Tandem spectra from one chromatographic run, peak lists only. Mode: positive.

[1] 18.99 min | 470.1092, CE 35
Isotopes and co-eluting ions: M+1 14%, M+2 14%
211.0967 4
251.0184 61
340.9056 60
380.0795 100
395.0246 3

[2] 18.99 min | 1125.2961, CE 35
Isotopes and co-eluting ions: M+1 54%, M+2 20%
477.3876 2
943.3760 4
949.6797 3
979.0005 2
993.8059 4
1038.7367 6
1039.7097 8
1065.6743 7
1066.5496 47
1067.6045 100
1079.8115 3
1106.7745 24
1107.7498 24

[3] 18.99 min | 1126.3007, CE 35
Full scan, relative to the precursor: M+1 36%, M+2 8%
856.0543 5
865.6675 7
884.3036 4
900.7051 4
921.5863 2
950.4752 4
994.5336 2
995.4729 5
996.6235 4
1055.0212 2
1062.3958 2
1066.4482 9
1067.6168 100
1068.6057 20
1107.3402 20
1108.0768 8
1108.7198 3

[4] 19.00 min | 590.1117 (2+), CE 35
287.1151 34
361.0937 10
412.1307 9
420.9941 26
463.0967 100
501.9018 33
508.8997 9
523.0842 17
536.1566 8
536.9555 16
555.1187 23
677.9893 8
697.0197 9
716.1175 6
716.9646 19
841.0571 15
1003.0814 6
1017.0496 21

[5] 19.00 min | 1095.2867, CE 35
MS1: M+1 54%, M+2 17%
462.7542 39
575.4355 27
676.8389 52
787.0637 22
838.6460 100
850.3673 59
896.3995 63

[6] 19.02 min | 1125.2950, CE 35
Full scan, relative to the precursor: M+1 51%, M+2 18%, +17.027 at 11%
718.7229 3
823.1508 3
883.3633 6
896.7950 4
899.6644 7
995.6249 8
996.6298 22
1038.6018 4
1039.6040 4
1065.8429 13
1066.6510 100
1067.6565 62
1076.4272 5
1079.9374 4
1081.4619 6
1096.6638 4
1106.7096 25
1107.6992 28

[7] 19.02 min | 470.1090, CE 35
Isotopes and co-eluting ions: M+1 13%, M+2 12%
211.0672 4
251.0327 67
340.9144 65
380.0607 100
395.0222 3
452.1131 3

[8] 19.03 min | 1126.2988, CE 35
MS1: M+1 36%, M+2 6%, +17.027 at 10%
787.6730 3
865.6116 3
913.3765 6
935.5863 6
964.3405 5
996.6338 13
1039.6041 3
1067.6367 100
1068.6512 26
1081.4539 5
1098.1329 14
1098.9170 3
1101.7030 4
1107.8378 33
1108.8258 7

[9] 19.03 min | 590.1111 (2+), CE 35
177.1185 6
287.0797 32
360.9633 10
412.0539 6
420.9453 22
463.0886 100
501.8215 38
508.7764 11
523.1093 16
536.3558 8
537.0339 13
554.1776 6
554.9884 26
678.0121 9
696.8804 6
717.0672 21
841.0401 18
1017.0081 17

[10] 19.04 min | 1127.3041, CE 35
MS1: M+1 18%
464.5332 8
768.4853 11
843.2056 4
963.3344 8
965.9718 17
991.6033 10
996.9017 10
997.8020 16
1012.6521 8
1064.3573 8
1067.6971 12
1068.7244 100
1069.7522 45
1108.8508 22

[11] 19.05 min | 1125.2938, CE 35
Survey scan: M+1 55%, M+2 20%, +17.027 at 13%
768.6255 2
820.3594 2
882.6853 3
949.9556 2
952.7073 3
995.5508 2
996.4838 4
1014.5376 2
1023.0139 2
1038.7056 5
1039.6884 4
1063.7168 2
1065.7859 10
1066.6492 100
1067.6401 37
1106.7596 26
1107.7434 16

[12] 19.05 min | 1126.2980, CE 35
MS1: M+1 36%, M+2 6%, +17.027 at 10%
463.1840 5
805.9604 5
858.3507 11
864.3698 3
919.4049 2
996.6112 6
997.5593 3
1023.5295 4
1039.0352 4
1040.7279 7
1066.8728 21
1067.6613 100
1068.5920 10
1097.6394 4
1107.5913 15
1108.5703 13

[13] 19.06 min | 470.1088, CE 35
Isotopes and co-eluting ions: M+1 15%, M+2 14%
211.1381 4
251.0937 63
340.9079 66
380.0361 100
395.1267 3
452.0683 3

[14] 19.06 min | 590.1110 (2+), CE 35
287.1653 36
361.0790 8
411.3563 7
412.1880 7
421.0784 17
463.1231 100
501.8481 26
508.7285 8
523.0092 13
536.1894 6
537.0651 16
555.1025 26
678.0142 10
679.0662 6
716.8533 29
840.9812 16
1003.0386 6
1017.0720 18

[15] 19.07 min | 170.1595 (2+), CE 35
96.0489 18
110.3210 16
114.0799 20
124.1137 44
128.1321 76
128.9278 54
134.6120 16
142.0309 100
143.1374 22
146.5377 19
149.2660 92
152.1831 90
157.9336 21
158.6020 34
160.7819 33
161.5848 43
162.3248 16
179.5415 20

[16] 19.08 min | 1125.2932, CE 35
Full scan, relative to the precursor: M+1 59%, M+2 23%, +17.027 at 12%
864.5609 2
995.5193 13
996.5092 2
1038.6307 4
1063.2273 2
1065.7732 7
1066.6869 100
1067.7339 27
1096.7375 3
1106.6891 32
1107.7158 6

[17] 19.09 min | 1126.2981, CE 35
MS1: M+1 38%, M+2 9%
800.6871 3
864.3203 2
900.7733 2
950.7976 3
996.8140 6
1039.9808 2
1065.7872 4
1067.0409 16
1067.7399 100
1068.7800 21
1097.6597 7
1107.5094 28
1108.4138 9

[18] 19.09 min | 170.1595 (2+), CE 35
83.1455 14
84.0580 15
97.9930 14
111.9487 31
114.1403 18
124.0321 34
125.9491 20
128.9878 78
135.1987 14
142.0534 100
149.2242 56
150.1367 27
152.1586 57
155.3059 23
156.1761 41
157.6474 15
160.5565 90
162.5989 12

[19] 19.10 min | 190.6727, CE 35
95.0330 19
108.0629 17
109.1433 6
130.0748 9
133.0653 3
145.0031 57
146.1684 28
147.1109 19
147.9359 9
149.0713 100
150.0716 15
163.0870 12
164.8958 6
172.1096 83
173.1798 38
175.0132 25
176.0711 8
181.2078 21

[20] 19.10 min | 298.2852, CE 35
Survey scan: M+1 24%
157.1666 8
169.1718 4
171.1983 10
182.2210 100
187.2066 2
227.2251 13
239.2175 2
280.2627 8
281.2311 4

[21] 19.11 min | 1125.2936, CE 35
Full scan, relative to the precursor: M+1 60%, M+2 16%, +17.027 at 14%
768.3369 2
994.9735 3
995.7666 6
1038.5464 3
1065.6477 7
1066.6852 100
1067.6479 39
1096.6415 4
1106.6503 25
1107.8165 6

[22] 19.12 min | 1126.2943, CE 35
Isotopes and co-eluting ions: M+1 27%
865.7817 2
900.8676 4
995.7030 2
996.7485 5
997.6355 2
1039.6189 4
1040.7268 3
1063.6357 2
1066.7460 11
1067.6316 100
1068.6624 15
1079.8198 3
1107.7520 23
1108.5970 4

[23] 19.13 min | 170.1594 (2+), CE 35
72.2876 20
83.2405 59
84.1455 58
96.1485 24
109.0895 32
112.0348 26
124.1147 45
127.9760 19
129.0002 48
138.0199 16
142.0449 100
149.1355 67
152.0207 89
157.6965 33
160.5670 98
161.6115 67
193.0961 18
242.2923 44

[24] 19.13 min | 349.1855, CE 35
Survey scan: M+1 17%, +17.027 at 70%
220.2312 11
233.1481 12
247.0881 9
303.0979 100
304.3145 12
304.9906 40
305.9315 15
320.9540 17
322.0302 11
324.0554 11
331.2206 33
332.2212 9
333.0602 29
333.9222 40
335.0055 25
339.3741 11
340.0474 19
340.7254 9

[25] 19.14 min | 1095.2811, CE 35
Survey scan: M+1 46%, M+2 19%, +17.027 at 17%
396.3563 19
803.2369 16
831.2816 23
1077.3672 100

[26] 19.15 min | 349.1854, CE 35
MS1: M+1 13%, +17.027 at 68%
219.1486 9
232.1669 11
232.9027 10
260.9625 16
275.8404 9
291.1623 12
303.0633 100
305.1230 24
305.9119 13
311.1913 9
320.9666 12
322.0714 27
322.8303 10
330.9637 30
332.9876 21
333.9723 40
334.9839 28
339.8885 37

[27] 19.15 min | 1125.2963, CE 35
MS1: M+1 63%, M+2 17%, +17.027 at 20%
864.4445 4
995.3032 11
996.5452 2
1038.8755 3
1065.7944 11
1066.6506 100
1067.7449 34
1106.6500 32
1107.6985 8

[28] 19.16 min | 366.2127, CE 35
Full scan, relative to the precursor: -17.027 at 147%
150.9317 6
207.2005 6
234.8498 5
275.2704 4
279.9910 8
309.9184 5
319.8629 20
320.7559 15
321.8286 7
323.2679 4
324.0698 5
325.0757 8
330.1454 11
337.4043 4
348.0272 27
348.8328 22
349.9410 11
350.8992 100

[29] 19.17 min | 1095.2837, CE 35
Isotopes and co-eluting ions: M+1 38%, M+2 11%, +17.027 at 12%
602.3239 71
1030.5999 100

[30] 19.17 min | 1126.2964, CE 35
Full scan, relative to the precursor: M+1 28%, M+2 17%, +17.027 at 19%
893.8477 2
950.8831 4
996.5234 3
997.4048 3
1038.5615 2
1039.3239 2
1040.7821 4
1067.5413 100
1068.6454 19
1097.4597 6
1098.2378 4
1107.6917 27
1108.7800 7

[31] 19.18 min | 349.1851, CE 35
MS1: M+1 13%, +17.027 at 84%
187.0124 10
220.1232 12
296.9764 17
303.0616 100
304.8466 18
305.9714 21
307.9872 10
320.9423 10
321.8641 22
322.7864 12
323.9193 8
326.7730 7
331.1484 24
332.4135 8
333.1745 14
333.9263 35
335.0039 11
339.8178 25

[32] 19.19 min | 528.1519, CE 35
197.0611 2
215.0354 4
233.2154 5
251.0594 8
348.1842 28
380.0508 100
393.0646 2
428.7791 10
437.9478 2
492.3166 4
509.4157 2
510.2466 6

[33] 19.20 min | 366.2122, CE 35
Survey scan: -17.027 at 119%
172.9936 3
280.0242 3
303.1433 4
320.1454 11
320.9897 17
321.9189 3
323.0133 4
324.9092 4
330.2698 3
333.8866 5
336.0447 3
338.1788 4
348.0932 27
348.8801 4
349.7590 7
350.9424 100
352.0674 8
358.4433 6

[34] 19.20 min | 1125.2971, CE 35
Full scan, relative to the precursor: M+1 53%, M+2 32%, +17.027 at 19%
864.3751 2
995.5087 9
996.4192 3
1038.6743 5
1065.9049 13
1066.6587 100
1067.7025 22
1096.5854 4
1106.6422 22
1107.6262 7

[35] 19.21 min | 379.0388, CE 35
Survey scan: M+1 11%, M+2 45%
310.1242 41
311.0278 100

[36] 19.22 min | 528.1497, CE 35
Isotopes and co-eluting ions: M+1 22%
197.1605 2
219.1477 2
251.1341 10
348.0727 32
380.0273 100
429.0128 6
437.9828 2
492.2366 4
509.4775 3
510.1636 5
518.2719 3

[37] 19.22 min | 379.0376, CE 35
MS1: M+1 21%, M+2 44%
310.0110 34
310.9874 100

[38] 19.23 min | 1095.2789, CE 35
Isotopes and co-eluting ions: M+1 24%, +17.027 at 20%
773.6724 100
780.4349 65
881.9387 28
948.8566 46
1077.1852 17

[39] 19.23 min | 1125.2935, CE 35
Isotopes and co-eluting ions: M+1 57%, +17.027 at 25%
995.5281 4
996.4106 2
1038.8118 4
1039.7284 4
1066.5377 100
1067.6699 32
1096.6985 3
1106.6733 28
1107.8264 3

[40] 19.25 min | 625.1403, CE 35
287.0819 100
413.2904 6
449.1442 40
463.1183 50
607.2374 13

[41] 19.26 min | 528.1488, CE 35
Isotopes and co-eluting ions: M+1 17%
214.9746 2
219.1422 2
251.0115 10
348.0967 28
380.0338 100
428.4706 3
429.1132 4
491.9743 3
509.3992 2
510.1739 6
518.5299 5

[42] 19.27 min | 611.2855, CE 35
195.1146 14
196.1461 6
236.0956 6
365.2565 5
366.2756 11
368.2271 5
369.2190 10
397.2949 44
398.3103 100
399.2934 14
436.2151 7
437.1427 12
448.2078 42
449.2238 89
450.2253 16
578.2126 32
579.2547 7
592.3497 4

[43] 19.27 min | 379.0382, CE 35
309.9605 39
310.9587 100

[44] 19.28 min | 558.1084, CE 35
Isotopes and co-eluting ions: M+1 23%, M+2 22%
209.0424 3
321.0819 3
339.0660 41
393.0948 13
429.0831 39
450.0454 5
462.2131 20
468.0549 100
471.4880 20
483.0953 7
503.3176 4
546.7128 5

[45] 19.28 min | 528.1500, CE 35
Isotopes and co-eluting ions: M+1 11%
251.0758 9
348.1648 27
380.0182 100
428.8423 5
492.0574 2
509.4291 2
510.2983 4
518.5764 5

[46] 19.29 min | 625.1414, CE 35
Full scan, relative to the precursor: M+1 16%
287.0549 100
413.3463 5
449.1506 43
463.0638 49
607.2673 11

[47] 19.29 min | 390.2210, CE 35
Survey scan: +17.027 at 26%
143.1821 21
210.2685 16
228.2542 53
251.0079 16
268.9313 20
284.9951 34
306.1259 35
308.0725 49
322.1125 23
343.9388 16
348.9848 14
354.0792 78
356.9081 91
358.8993 38
371.9456 100
373.0555 20
373.9178 22
374.9330 85

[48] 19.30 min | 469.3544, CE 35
307.1016 38
341.1011 38
349.0901 26
353.0031 46
362.2232 26
380.0214 76
381.1576 36
387.9544 62
409.1356 31
423.0249 30
425.0746 54
427.9237 35
438.9526 43
443.0191 28
450.9256 100
451.8644 54
452.7965 34
455.1118 55

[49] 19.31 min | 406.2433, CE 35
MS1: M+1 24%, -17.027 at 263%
217.0207 34
235.9945 21
245.0771 26
247.1997 22
308.0325 37
325.2573 23
334.0129 29
346.0604 21
359.9691 22
365.0417 20
366.0420 79
379.3861 22
382.7050 85
388.0842 100
389.3393 31
390.6733 25
392.1038 24
396.7300 19

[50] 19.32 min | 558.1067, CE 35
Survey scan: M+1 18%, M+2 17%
208.9862 3
321.0936 3
339.0270 42
393.1609 11
428.9523 37
450.0757 5
462.1459 10
468.0533 100
471.5223 8
482.8996 8
503.3188 2
546.4737 3

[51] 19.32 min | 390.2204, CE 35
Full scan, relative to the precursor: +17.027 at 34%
228.1993 20
229.2176 11
251.1011 41
284.3128 19
301.1784 11
307.0817 17
308.0578 25
322.1965 15
343.0145 17
344.3746 16
349.1021 13
353.9064 100
356.9468 69
358.8907 45
362.1232 15
371.7375 90
375.1135 77
380.6744 17

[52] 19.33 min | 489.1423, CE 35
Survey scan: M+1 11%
243.1427 4
247.1733 4
358.1822 4
425.0003 3
442.4384 10
443.0582 100
471.2971 3

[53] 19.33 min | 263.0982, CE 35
174.9914 6
179.1336 11
191.0609 6
203.1172 11
205.0909 15
207.1426 13
217.0195 100
219.0321 64
221.9497 17
225.7437 6
230.9865 12
234.0703 6
235.0223 28
236.1699 7
237.0193 6
245.1191 38
247.9648 16
253.9692 19

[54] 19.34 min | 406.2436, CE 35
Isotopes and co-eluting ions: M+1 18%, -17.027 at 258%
227.1868 31
245.0042 23
278.1882 24
301.2310 33
317.2843 26
323.8330 24
325.1989 84
346.1259 37
361.9857 69
363.0143 28
365.2457 36
366.0029 66
378.9712 38
388.3102 99
389.2824 31
391.0172 100
391.8925 98
401.2077 45

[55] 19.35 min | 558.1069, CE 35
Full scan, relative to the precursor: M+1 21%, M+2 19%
208.9531 3
321.0180 3
339.1010 37
393.1124 9
428.9559 31
450.0868 4
462.2100 6
468.0344 100
471.4434 8
482.9687 6

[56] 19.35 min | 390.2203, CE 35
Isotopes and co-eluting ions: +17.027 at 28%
122.1534 49
250.9761 21
269.1233 14
306.7461 14
308.0023 34
322.1827 14
344.0363 38
346.0867 15
349.1091 37
353.9278 62
356.8965 87
358.3178 24
359.0188 16
371.4247 23
372.0632 100
373.8478 14
374.8463 33
381.1994 16

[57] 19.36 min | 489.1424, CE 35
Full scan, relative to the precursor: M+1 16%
243.0147 2
247.1273 2
358.1040 4
425.1312 2
442.4914 12
443.1238 100
445.0600 2
471.2774 2

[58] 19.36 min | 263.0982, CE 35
202.9987 8
205.0389 21
206.9508 26
214.2093 9
217.0807 100
219.1260 63
221.0179 9
222.0470 29
233.1632 14
234.8347 33
235.9540 15
236.9205 17
245.1634 66
246.9830 19
248.0022 24
249.1721 8
253.9769 15
258.0815 7

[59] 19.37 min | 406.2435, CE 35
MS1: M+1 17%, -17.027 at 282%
279.6949 44
303.1294 32
316.1960 31
317.7826 55
323.2692 31
325.3104 32
351.0208 62
359.9959 40
362.0309 100
362.8752 86
364.9701 43
374.0067 37
375.9301 70
383.2653 57
388.0531 74
389.2187 76
391.2247 43
400.8082 43

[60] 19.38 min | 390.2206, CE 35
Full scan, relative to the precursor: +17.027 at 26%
227.2542 12
228.1818 24
251.1181 18
269.0142 17
284.6974 18
306.3418 39
308.0538 40
308.9769 19
321.9089 23
344.0824 16
346.1620 14
349.1024 44
354.0350 35
356.8721 44
359.1493 28
371.9052 92
373.8704 35
374.8600 100

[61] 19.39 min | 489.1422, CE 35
281.1194 2
425.1764 2
443.0531 100
444.9284 5
470.9997 2

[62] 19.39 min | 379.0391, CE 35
310.1429 41
311.0050 100

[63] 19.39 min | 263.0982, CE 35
139.0104 6
165.0928 10
178.9310 12
197.0376 12
202.9967 9
205.0391 9
206.9758 21
217.0169 100
217.7772 9
218.9430 51
221.0569 7
222.0058 36
235.0216 42
237.0764 26
245.1969 61
247.1896 23
248.0727 49
249.0992 11

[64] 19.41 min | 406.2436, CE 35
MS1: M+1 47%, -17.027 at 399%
226.7780 23
315.7839 38
325.0735 100
337.3977 31
346.1259 35
347.3262 25
349.7430 38
361.9569 42
362.6702 26
364.9396 85
365.9290 37
377.7296 29
382.7248 32
388.0187 64
389.0655 28
390.1735 25
390.9875 40
397.0730 34

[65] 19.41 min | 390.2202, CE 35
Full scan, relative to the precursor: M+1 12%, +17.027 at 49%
228.0382 11
269.1459 14
284.2937 27
306.0794 23
308.0947 39
321.8846 8
343.0934 11
344.1776 23
349.1140 56
354.0173 55
357.0924 51
358.0992 12
359.0237 35
366.8206 10
372.0261 82
373.1402 9
373.9781 8
375.0176 100

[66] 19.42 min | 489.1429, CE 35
229.1680 2
243.0993 3
247.1689 4
260.9639 2
281.0752 3
385.0397 3
402.9975 2
443.1752 100
445.0522 13
471.0547 6
473.8453 4

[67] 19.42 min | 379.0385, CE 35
310.0280 46
310.9631 100

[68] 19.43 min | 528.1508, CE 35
219.1879 3
251.0210 11
348.2047 31
380.0547 100
510.1014 4

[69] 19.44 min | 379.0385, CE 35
309.9987 33
310.9896 100

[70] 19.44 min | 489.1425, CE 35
243.1874 3
260.9408 3
281.0816 3
325.0768 3
358.3356 4
385.1785 3
402.7507 2
410.6535 2
425.1867 2
428.7424 4
443.0406 100
445.1222 19
447.8563 3
457.8947 2
470.4499 4
471.2181 3
473.6868 5
474.7600 3

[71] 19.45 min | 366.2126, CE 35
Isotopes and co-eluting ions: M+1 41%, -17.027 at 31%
107.1127 18
109.1104 12
151.1405 55
152.1619 30
169.0985 70
196.1776 42
235.0190 11
249.0776 9
313.2079 17
319.9177 14
320.9322 12
330.3282 100
331.0117 53
348.1299 40
348.9325 40
349.9815 13
350.9349 89
352.2011 32

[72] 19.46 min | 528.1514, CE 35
219.2478 2
251.1607 10
348.1838 37
380.0388 100
491.9976 3
509.8735 4

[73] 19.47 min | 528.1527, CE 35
219.1355 2
251.1049 10
348.1815 40
380.0699 100
509.9348 4

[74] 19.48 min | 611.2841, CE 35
195.0761 14
196.1006 5
237.2941 4
365.1605 5
366.1899 15
368.1320 4
369.1545 9
397.2129 44
398.2221 93
399.3066 17
436.2281 6
437.2212 14
448.1721 38
449.1727 100
450.2465 18
578.2084 31
579.3359 9
593.2947 5

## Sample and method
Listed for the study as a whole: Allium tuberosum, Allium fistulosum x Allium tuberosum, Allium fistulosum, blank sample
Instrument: LTQ-FT (Thermo Fisher Scientific)
Run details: tissue: leaf; cultivar: Nissatonegi; organism: Allium fistulosum
Study: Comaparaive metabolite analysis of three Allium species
